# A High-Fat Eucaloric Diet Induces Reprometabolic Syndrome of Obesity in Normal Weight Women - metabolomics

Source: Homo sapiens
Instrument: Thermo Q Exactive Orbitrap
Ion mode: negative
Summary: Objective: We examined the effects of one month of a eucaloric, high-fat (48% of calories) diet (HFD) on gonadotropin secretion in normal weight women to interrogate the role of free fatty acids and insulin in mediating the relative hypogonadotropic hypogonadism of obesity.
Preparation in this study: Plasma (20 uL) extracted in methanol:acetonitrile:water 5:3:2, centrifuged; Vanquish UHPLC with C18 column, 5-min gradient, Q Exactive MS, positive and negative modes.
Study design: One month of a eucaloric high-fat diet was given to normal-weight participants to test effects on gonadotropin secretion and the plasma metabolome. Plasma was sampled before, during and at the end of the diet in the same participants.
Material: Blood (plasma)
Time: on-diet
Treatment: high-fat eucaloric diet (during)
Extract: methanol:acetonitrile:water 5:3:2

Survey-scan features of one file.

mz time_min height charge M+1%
319.195 1.78 5.2e4 - -
202.073 1.78 5.1e4 - -
154.883 1.78 4.6e4 - -
135.894 1.78 3.8e4 - -
509.276 1.78 3.6e4 - -
216.919 1.78 3.3e4 - -
273.171 1.78 3.1e4 - -
186.055 1.78 2.5e5 - -
95.979 1.78 2.0e5 - -
244.908 1.78 1.3e5 - -
246.905 1.78 1.2e5 - -
142.065 1.78 1.1e5 - -
275.169 1.78 1.0e5 - -
511.292 1.78 9.6e4 - -
464.302 1.78 9.5e4 - -
283.192 1.78 8.5e4 - -
465.250 1.78 7.6e4 - -
230.955 1.78 5.7e4 - -
251.096 1.78 4.9e4 - -
211.134 1.78 4.7e4 - -
141.055 1.78 4.3e4 - -
192.082 1.78 3.9e4 - -
313.079 1.78 3.4e4 - -
176.983 1.79 3.6e5 - -
199.133 1.79 2.8e5 - -
167.019 1.79 1.8e5 - -
194.940 1.79 1.2e5 - -
190.954 1.79 1.1e5 - -
415.217 1.79 9.9e4 - -
125.071 1.79 9.4e4 - -
253.057 1.79 8.1e4 - -
235.046 1.79 5.9e4 - -
174.107 1.79 5.6e4 - -
183.138 1.79 5.4e4 - -
232.966 1.79 5.0e4 - -
200.104 1.79 4.8e4 - -
197.154 1.79 4.7e4 - -
126.055 1.79 4.6e4 - -
299.062 1.79 4.4e4 - -
121.101 1.79 3.7e4 - -
279.128 1.79 3.7e4 - -
499.294 1.79 3.6e4 - -
244.971 1.79 3.5e4 - -
227.041 1.79 3.0e5 - -
174.128 1.79 2.9e5 - -
218.118 1.79 2.4e5 - -
169.159 1.79 2.0e5 - -
213.149 1.79 1.9e5 - -
240.945 1.79 1.6e5 - -
159.084 1.79 1.5e5 - -
218.950 1.79 1.5e5 - -
253.108 1.79 1.5e5 2 36
96.976 1.79 1.4e5 - -
215.165 1.79 1.4e5 - -
507.224 1.79 1.3e5 - -
213.025 1.79 1.2e5 - -
495.297 1.79 9.8e4 - -
257.176 1.79 7.6e4 - -
343.995 1.79 7.5e4 - -
178.902 1.79 6.4e4 - -
294.620 1.79 6.0e4 - -
152.938 1.79 5.2e4 - -
178.962 1.79 4.9e4 - -
188.939 1.79 3.6e4 - -
204.970 1.79 3.0e4 - -
262.928 1.79 3.0e4 - -
87.027 1.79 2.7e4 - -
76.969 1.80 2.9e5 - -
282.208 1.80 1.3e5 - -
148.039 1.80 1.1e5 - -
289.184 1.80 9.8e4 - -
254.961 1.80 8.2e4 - -
232.979 1.80 5.7e4 - -
249.153 1.80 5.6e4 - -
347.226 1.80 5.0e4 - -
92.974 1.80 3.9e4 - -
168.972 1.80 3.3e4 - -
227.165 1.81 1.7e5 - -
395.190 1.81 1.4e5 - -
183.175 1.81 1.1e5 - -
132.044 1.81 8.9e4 - -
162.055 1.81 5.3e4 - -
255.073 1.81 4.9e4 - -
211.170 1.81 4.8e4 - -
116.079 1.81 4.1e4 - -
235.101 1.81 2.4e5 - -
152.977 1.81 2.2e5 - -
101.023 1.81 1.8e5 - -
93.000 1.81 1.7e5 - -
447.135 1.81 1.4e5 - -
229.181 1.81 1.3e5 - -
161.063 1.81 1.3e5 - -
138.909 1.81 1.3e5 - -
197.191 1.81 1.2e5 - -
156.000 1.81 1.1e5 - -
156.920 1.81 1.0e5 - -
221.085 1.81 8.9e4 - -
187.119 1.81 8.2e4 - -
158.118 1.81 7.1e4 - -
303.200 1.81 6.3e4 - -
219.088 1.81 5.9e4 - -
220.965 1.81 4.9e4 - -
123.979 1.81 4.5e4 - -
171.138 1.82 4.1e5 1 9
157.068 1.82 3.3e5 1 20
412.967 1.82 8.2e4 - -
198.965 1.82 5.6e4 - -
193.090 1.82 4.8e4 - -
481.281 1.82 1.6e5 - -
241.057 1.82 1.3e5 - -
241.181 1.82 1.1e5 - -
185.082 1.82 6.2e4 - -
107.037 1.82 5.1e4 - -
225.186 1.82 5.0e4 - -
287.063 1.82 4.2e4 - -
159.047 1.82 3.3e4 - -
118.917 1.83 1.5e5 - -
277.034 1.83 9.9e4 - -
206.897 1.83 8.0e4 - -
301.079 1.83 7.0e4 - -
96.968 1.83 5.7e4 - -
175.079 1.83 3.9e5 1 17
135.970 1.83 3.2e5 - -
177.094 1.83 2.7e5 1 16
71.012 1.83 2.0e5 - -
237.116 1.83 1.8e5 - -
216.853 1.83 1.4e5 - -
217.062 1.83 1.3e5 - -
144.922 1.83 1.2e5 - -
243.197 1.83 1.1e5 - -
190.050 1.83 8.2e4 - -
255.196 1.83 7.9e4 - -
156.997 1.83 6.8e4 - -
272.884 1.83 6.8e4 - -
211.206 1.83 6.2e4 - -
80.024 1.83 5.8e4 - -
293.178 1.83 5.2e4 - -
145.051 1.84 3.3e5 - -
135.894 1.84 1.0e5 - -
127.039 1.84 8.9e4 - -
209.085 1.84 8.1e4 - -
389.014 1.84 6.5e4 - -
108.044 1.84 5.8e4 - -
192.911 1.84 5.7e4 - -
317.216 1.84 5.0e4 - -
125.054 1.84 4.5e4 - -
167.071 1.84 4.1e4 - -
329.047 1.85 1.5e5 - -
355.029 1.85 8.5e4 - -
329.234 1.85 8.3e4 - -
196.901 1.85 6.8e4 - -
449.035 1.85 6.5e4 - -
225.223 1.85 6.3e4 - -
132.899 1.85 4.7e4 - -
89.023 1.85 3.4e5 - -
195.905 1.85 2.0e5 - -
434.992 1.85 1.0e5 - -
482.261 1.85 9.9e4 - -
381.048 1.86 3.4e5 - -
223.101 1.86 3.3e5 - -
155.082 1.86 1.2e5 - -
416.981 1.86 9.8e4 - -
198.931 1.86 7.7e4 - -
122.974 1.86 6.1e4 - -
215.010 1.86 5.8e4 - -
303.038 1.86 5.2e4 - -
399.004 1.86 4.4e4 - -
297.135 1.86 4.2e5 - -
359.011 1.86 3.7e5 1 17
321.027 1.86 3.3e5 - -
343.140 1.86 2.7e5 - -
136.890 1.86 2.5e5 - -
375.053 1.86 2.1e5 - -
194.988 1.86 2.1e5 - -
323.039 1.86 2.0e5 - -
379.018 1.86 2.0e5 - -
357.156 1.86 1.8e5 - -
436.988 1.86 1.7e5 - -
353.032 1.86 1.7e5 - -
134.957 1.86 1.6e5 - -
184.915 1.86 1.6e5 - -
162.019 1.86 1.6e5 - -
383.007 1.86 1.5e5 - -
174.055 1.86 1.5e5 - -
163.079 1.86 1.3e5 - -
389.069 1.86 1.3e5 - -
435.020 1.86 1.2e5 - -
337.055 1.86 1.1e5 - -
269.212 1.86 9.8e4 - -
380.051 1.86 9.4e4 - -
85.028 1.86 8.4e4 - -
105.018 1.86 7.6e4 - -
423.028 1.86 7.0e4 - -
343.063 1.86 6.8e4 - -
522.120 1.86 6.5e4 - -
111.044 1.86 5.2e4 - -
77.968 1.86 5.1e4 - -
74.989 1.86 4.8e4 - -
73.028 1.87 3.2e5 - -
122.032 1.87 2.5e5 - -
